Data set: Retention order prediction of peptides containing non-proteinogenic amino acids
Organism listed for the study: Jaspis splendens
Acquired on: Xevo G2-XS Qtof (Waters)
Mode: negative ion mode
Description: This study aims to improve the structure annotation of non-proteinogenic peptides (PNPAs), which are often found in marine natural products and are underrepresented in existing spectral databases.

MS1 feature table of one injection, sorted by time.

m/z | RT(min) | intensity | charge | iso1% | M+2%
235.924 | 0.06 | 2.8e2 | - | - | -
146.939 | 0.12 | 3.1e2 | - | - | -
145.930 | 0.13 | 3.4e2 | - | - | -
102.955 | 0.14 | 2.8e2 | - | - | -
145.933 | 0.16 | 3.3e2 | - | - | -
145.935 | 0.17 | 3.3e2 | - | - | -
101.944 | 0.19 | 2.6e2 | - | - | -
102.948 | 0.19 | 2.8e2 | - | - | -
145.930 | 0.20 | 3.3e2 | - | - | -
145.934 | 0.21 | 3.1e2 | - | - | -
146.939 | 0.24 | 3.0e2 | - | - | -
145.932 | 0.25 | 2.7e2 | - | - | -
235.930 | 0.26 | 3.1e2 | - | - | -
235.926 | 0.27 | 3.2e2 | - | - | -
102.950 | 0.30 | 3.4e2 | - | - | -
101.941 | 0.31 | 3.1e2 | - | - | -
145.934 | 0.32 | 3.7e2 | - | - | -
235.925 | 0.32 | 3.4e2 | - | - | -
101.941 | 0.35 | 2.8e2 | - | - | -
102.949 | 0.36 | 3.3e2 | - | - | -
145.935 | 0.38 | 3.3e2 | - | - | -
235.938 | 0.42 | 2.8e2 | - | - | -
145.928 | 0.45 | 2.6e2 | - | - | -
307.856 | 0.46 | 2.7e2 | - | - | -
145.932 | 0.47 | 5.3e2 | - | - | -
101.941 | 0.47 | 2.6e2 | - | - | -
101.941 | 0.49 | 3.5e2 | - | - | -
146.937 | 0.50 | 3.2e2 | - | - | -
235.928 | 0.53 | 2.8e2 | - | - | -
145.933 | 0.57 | 4.0e2 | - | - | -
145.930 | 0.59 | 4.4e2 | - | - | -
145.931 | 0.61 | 3.4e2 | - | - | -
146.938 | 0.62 | 3.3e2 | - | - | -
101.940 | 0.63 | 4.2e2 | - | - | -
101.945 | 0.64 | 3.2e2 | - | - | -
102.950 | 0.64 | 4.9e2 | - | - | -
146.938 | 0.66 | 3.2e2 | - | - | -
134.991 | 0.68 | 2.7e2 | - | - | -
146.943 | 0.68 | 2.6e2 | - | - | -
178.991 | 0.68 | 2.6e2 | - | - | -
